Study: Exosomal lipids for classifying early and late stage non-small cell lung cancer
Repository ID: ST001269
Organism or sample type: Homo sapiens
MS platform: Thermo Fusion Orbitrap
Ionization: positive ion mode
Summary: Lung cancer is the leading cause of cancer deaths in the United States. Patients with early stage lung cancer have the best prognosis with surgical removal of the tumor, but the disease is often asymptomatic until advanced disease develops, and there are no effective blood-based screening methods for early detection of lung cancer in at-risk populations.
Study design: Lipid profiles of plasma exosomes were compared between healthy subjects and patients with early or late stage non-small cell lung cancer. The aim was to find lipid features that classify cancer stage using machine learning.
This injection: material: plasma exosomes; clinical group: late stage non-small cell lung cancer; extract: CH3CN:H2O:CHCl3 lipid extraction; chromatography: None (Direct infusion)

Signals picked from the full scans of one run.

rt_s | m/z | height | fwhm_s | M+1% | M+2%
565 | 1001.792 | 3.3e4 | 32 | - | -
570 | 900.801 | 3.2e5 | 81 | - | -
570 | 652.412 | 3.5e4 | 151 | - | -
570 | 597.449 | 3.5e4 | 65 | - | -
570 | 445.288 | 2.9e4 | 81 | - | -
576 | 844.739 | 3.1e4 | 48 | - | -
581 | 312.326 | 3.5e4 | 49 | - | -
581 | 267.195 | 3.2e4 | 54 | - | -
581 | 218.139 | 3.2e4 | 86 | - | -
586 | 561.874 | 4.2e4 | 43 | - | -
586 | 664.603 | 3.1e4 | 38 | - | -
592 | 202.078 | 3.4e6 | 302 | - | -
603 | 234.134 | 3.5e4 | 124 | - | -
603 | 259.167 | 3.3e4 | 48 | - | -
608 | 227.955 | 2.9e4 | 43 | - | -
613 | 503.377 | 4.5e4 | 48 | - | -
